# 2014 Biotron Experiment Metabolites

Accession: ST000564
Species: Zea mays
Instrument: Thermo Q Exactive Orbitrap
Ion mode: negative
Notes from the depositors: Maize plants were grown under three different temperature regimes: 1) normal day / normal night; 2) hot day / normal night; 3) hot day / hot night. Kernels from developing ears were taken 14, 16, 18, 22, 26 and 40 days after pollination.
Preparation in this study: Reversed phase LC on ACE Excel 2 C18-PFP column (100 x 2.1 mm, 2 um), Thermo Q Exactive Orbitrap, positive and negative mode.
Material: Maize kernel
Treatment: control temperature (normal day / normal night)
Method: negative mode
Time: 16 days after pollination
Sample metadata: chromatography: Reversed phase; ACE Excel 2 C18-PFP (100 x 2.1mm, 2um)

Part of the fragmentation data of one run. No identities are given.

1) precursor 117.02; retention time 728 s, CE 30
52.9352 <57>
71.0130 <65>
73.0289 <1000>
99.9256 <681>
100.9250 <59>
113.8819 <65>
117.0191 <257>

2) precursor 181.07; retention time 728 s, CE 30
59.0131 <16>
68.9951 <71>
71.0132 <21>
84.9902 <12>
86.9859 <120>
89.0241 <21>
92.9194 <16>
101.0239 <26>
112.9854 <1000>
113.9891 <21>
136.9099 <10>
136.9837 <32>
181.0721 <63>

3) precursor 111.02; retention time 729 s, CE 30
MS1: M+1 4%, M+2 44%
59.0131 <1000>
65.0007 <57>
98.0422 <36>
111.0197 <407>

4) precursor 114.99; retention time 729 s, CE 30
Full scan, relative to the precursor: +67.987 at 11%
64.9245 <115>
68.9950 <1000>
69.9982 <607>
90.1085 <109>
97.9315 <139>
98.0168 <136>

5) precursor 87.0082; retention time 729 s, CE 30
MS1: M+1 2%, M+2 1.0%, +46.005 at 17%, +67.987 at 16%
78.1476 <51>
85.0533 <47>
87.0081 <1000>

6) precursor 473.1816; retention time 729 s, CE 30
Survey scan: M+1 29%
86.4479 <782>
137.5763 <1000>
161.6326 <770>
322.8997 <774>

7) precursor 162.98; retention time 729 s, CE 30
94.9946 <32>
117.9935 <26>
118.9927 <1000>
135.0309 <21>
162.9827 <36>

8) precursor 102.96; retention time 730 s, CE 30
55.1792 <201>
59.0130 <1000>
68.3377 <203>
70.1431 <192>
74.9611 <513>
80.3962 <212>

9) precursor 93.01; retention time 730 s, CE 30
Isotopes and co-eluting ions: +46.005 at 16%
65.0136 <1000>

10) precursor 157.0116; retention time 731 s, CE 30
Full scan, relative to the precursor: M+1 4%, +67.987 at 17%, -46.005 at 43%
89.0240 <1000>
90.0270 <25>
117.1247 <14>
151.8385 <17>

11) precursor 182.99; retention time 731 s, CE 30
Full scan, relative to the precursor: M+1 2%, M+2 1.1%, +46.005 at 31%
68.9951 <272>
112.9854 <1000>
113.9890 <36>

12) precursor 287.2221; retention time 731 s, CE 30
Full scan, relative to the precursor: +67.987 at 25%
92.9622 <67>
94.8699 <73>
233.1463 <65>
233.9001 <70>
287.2237 <1000>

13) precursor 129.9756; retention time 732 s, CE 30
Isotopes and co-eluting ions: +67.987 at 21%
61.9876 <1000>
84.9847 <24>
85.0288 <78>
87.0447 <81>
88.0399 <23>
102.9880 <21>

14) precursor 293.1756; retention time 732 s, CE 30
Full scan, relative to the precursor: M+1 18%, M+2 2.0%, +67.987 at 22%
71.0132 <75>
192.1153 <16>
220.1466 <359>
221.1550 <1000>
222.1582 <67>
236.1052 <973>
237.1092 <69>
293.1763 <21>

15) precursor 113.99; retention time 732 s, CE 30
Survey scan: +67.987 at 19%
68.9951 <1000>
69.9985 <22>
84.9904 <66>

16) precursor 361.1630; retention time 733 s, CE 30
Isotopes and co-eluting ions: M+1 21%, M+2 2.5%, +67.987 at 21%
71.0133 <94>
220.1465 <124>
221.1550 <710>
222.1574 <52>
236.1053 <1000>
237.1093 <90>
275.1654 <11>
293.1760 <141>
294.1785 <14>
361.1627 <10>

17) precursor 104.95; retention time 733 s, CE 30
67.3068 <1000>
79.9096 <934>

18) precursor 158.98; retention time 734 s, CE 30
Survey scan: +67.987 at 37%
61.9878 <26>
90.0274 <27>
92.1110 <42>
97.0655 <26>
102.9884 <291>
113.0975 <23>
130.9836 <1000>
131.9849 <61>

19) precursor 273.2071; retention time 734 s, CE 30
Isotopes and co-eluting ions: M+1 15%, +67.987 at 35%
52.9479 <79>
52.9813 <98>
55.0833 <86>
59.0130 <133>
155.1446 <83>
273.2065 <1000>

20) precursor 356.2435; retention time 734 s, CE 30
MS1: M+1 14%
233.9553 <697>
274.7175 <659>
287.2239 <1000>
352.3714 <793>

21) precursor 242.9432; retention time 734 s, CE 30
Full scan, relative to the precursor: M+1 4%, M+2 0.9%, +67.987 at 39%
118.9664 <21>
146.9613 <796>
147.9645 <19>
174.9560 <1000>
175.9602 <10>

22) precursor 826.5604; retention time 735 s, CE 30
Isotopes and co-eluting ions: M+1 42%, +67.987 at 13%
67.9584 <15>
168.0435 <33>
279.2329 <1000>
279.2629 <31>
280.2364 <41>
731.0813 <17>

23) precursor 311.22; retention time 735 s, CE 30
146.9614 <186>
174.9556 <1000>
175.9593 <15>
210.1575 <29>
211.1340 <13>
266.1827 <12>
293.2120 <130>
293.2411 <14>
311.2215 <430>

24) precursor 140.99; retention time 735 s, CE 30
72.9924 <1000>
94.3196 <224>

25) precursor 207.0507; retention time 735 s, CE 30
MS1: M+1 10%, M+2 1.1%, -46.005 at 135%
59.0130 <153>
71.0131 <62>
73.0289 <385>
85.0292 <34>
89.0240 <28>
101.0243 <40>
131.0352 <62>
133.0507 <66>
139.0014 <43>
144.9446 <27>
161.0453 <1000>

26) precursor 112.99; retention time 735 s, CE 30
68.9951 <1000>
84.9902 <38>

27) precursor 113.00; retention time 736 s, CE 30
68.9950 <1000>
84.9902 <60>
112.9985 <16>

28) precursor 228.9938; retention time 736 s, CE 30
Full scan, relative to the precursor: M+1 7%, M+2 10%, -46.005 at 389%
68.9949 <110>
92.9273 <15>
112.9857 <1000>
132.9910 <20>
182.9888 <422>
185.1547 <19>

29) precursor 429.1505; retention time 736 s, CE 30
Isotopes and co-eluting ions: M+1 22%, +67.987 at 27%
68.9950 <62>
69.0184 <32>
71.0130 <70>
112.9856 <422>
220.1471 <534>
221.1551 <656>
236.1054 <1000>
237.1096 <93>
293.1764 <523>
316.9729 <42>
323.3920 <44>
338.0692 <39>

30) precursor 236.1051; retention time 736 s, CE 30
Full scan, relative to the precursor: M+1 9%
108.1321 <68>
192.1148 <176>
236.1048 <1000>

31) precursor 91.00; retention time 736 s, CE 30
73.2730 <792>
76.6089 <1000>
86.8989 <785>

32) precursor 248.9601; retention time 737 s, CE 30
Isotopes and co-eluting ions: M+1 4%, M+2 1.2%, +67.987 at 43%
112.9854 <1000>
154.9735 <32>

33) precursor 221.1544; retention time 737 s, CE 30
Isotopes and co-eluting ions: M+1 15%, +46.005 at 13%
59.0130 <51>
90.0671 <55>
92.1102 <70>
203.7948 <64>
221.1548 <1000>

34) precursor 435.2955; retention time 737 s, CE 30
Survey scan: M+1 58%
71.0163 <738>
315.2514 <979>
426.1580 <1000>

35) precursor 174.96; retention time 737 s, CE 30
118.9663 <102>
146.9613 <1000>
147.9649 <18>
174.9560 <96>

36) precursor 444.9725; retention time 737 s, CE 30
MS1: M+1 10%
69.9298 <26>
74.0447 <26>
96.9595 <40>
104.9536 <52>
112.9857 <112>
118.9927 <1000>
122.0056 <26>
124.8436 <29>
168.9897 <199>
309.1716 <32>
313.1414 <31>
331.1521 <305>
380.9769 <540>
406.7693 <29>

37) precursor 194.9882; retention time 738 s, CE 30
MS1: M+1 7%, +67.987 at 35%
61.0904 <40>
62.9455 <49>
63.0803 <44>
92.9286 <82>
96.9690 <77>
126.9790 <108>
128.0352 <62>
130.9924 <1000>
164.8957 <54>
181.0012 <335>

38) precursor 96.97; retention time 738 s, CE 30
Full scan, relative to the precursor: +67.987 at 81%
78.9585 <1000>
79.9568 <15>
96.9694 <197>

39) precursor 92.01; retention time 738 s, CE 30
65.0139 <1000>
70.5195 <170>
71.3262 <141>
74.1984 <164>
82.3447 <151>

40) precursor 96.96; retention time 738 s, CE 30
78.9585 <1000>
79.9565 <12>
96.9598 <411>

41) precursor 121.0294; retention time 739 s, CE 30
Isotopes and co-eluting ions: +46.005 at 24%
58.9952 <117>
94.0296 <186>
121.0293 <1000>

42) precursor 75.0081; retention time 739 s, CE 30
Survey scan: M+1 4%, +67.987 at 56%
63.4503 <21>
75.0081 <1000>

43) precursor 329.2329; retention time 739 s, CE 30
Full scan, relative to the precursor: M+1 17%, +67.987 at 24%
55.8916 <52>
59.0131 <113>
143.0711 <58>
157.1233 <66>
175.9348 <50>
202.8776 <56>
240.8627 <57>
311.2213 <106>
329.2334 <1000>

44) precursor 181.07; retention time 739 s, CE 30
59.0131 <17>
68.9951 <66>
71.0131 <19>
86.9859 <108>
89.0240 <23>
92.9194 <13>
101.0239 <23>
112.9854 <1000>
113.9893 <20>
136.9098 <15>
136.9831 <18>
181.0719 <71>

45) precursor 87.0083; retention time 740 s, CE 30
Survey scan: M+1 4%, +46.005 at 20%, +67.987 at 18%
59.0130 <60>
61.6669 <39>
70.2684 <51>
81.5581 <40>
87.0082 <1000>

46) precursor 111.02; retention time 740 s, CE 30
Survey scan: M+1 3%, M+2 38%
59.0131 <1000>
62.0590 <34>
67.0180 <38>
75.9391 <33>
83.0135 <58>
111.0197 <393>

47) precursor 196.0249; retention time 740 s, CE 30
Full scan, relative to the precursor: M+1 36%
82.0155 <127>
112.9858 <224>
128.0353 <302>
130.9930 <846>
179.1136 <139>
181.0018 <1000>
196.0249 <628>

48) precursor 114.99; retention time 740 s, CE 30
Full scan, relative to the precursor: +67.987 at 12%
68.9951 <1000>
69.9984 <275>
71.0494 <208>

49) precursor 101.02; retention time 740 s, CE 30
59.0131 <211>
60.9137 <141>
73.0290 <1000>
95.1184 <157>

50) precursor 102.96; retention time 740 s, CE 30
59.0129 <1000>
63.0940 <521>
74.9611 <600>
85.0467 <530>

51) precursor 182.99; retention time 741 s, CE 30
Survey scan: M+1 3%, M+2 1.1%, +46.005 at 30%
68.9951 <300>
112.9854 <1000>
113.9891 <30>

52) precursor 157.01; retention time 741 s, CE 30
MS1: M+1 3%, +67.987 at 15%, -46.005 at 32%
52.8959 <14>
89.0240 <1000>
90.0274 <24>
96.9691 <17>
121.8787 <14>

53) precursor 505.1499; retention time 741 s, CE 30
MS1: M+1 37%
96.9596 <971>
116.1577 <112>
160.7987 <131>
174.9569 <131>
425.0518 <121>
505.1501 <1000>

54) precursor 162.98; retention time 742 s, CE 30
59.0130 <31>
73.0287 <25>
74.9940 <24>
94.9944 <35>
118.9928 <1000>
132.0375 <29>

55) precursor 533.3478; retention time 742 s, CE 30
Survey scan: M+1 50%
52.9251 <800>
102.9538 <762>
164.8810 <1000>
172.8247 <884>
371.7415 <903>

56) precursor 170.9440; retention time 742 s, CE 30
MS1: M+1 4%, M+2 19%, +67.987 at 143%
102.9565 <1000>
103.0400 <68>
112.9854 <63>
127.0764 <236>

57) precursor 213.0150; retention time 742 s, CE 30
114.2495 <42>
127.7301 <39>
144.9924 <62>
197.9914 <1000>
213.0139 <537>

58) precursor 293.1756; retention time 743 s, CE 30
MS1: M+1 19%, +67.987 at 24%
68.9949 <12>
71.0131 <53>
89.0236 <18>
112.9854 <14>
173.9620 <10>
192.1152 <106>
193.1592 <19>
220.1471 <358>
221.1549 <1000>
222.1578 <77>
236.1052 <981>
237.1096 <64>
249.1860 <143>
255.7314 <10>
293.1765 <96>

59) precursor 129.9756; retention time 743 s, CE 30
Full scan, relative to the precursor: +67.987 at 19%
57.8984 <17>
58.0411 <15>
61.9877 <1000>
63.9822 <17>
73.0287 <18>
85.0289 <36>

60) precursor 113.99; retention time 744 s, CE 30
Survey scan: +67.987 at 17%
68.9950 <1000>
69.9984 <24>
84.9904 <60>
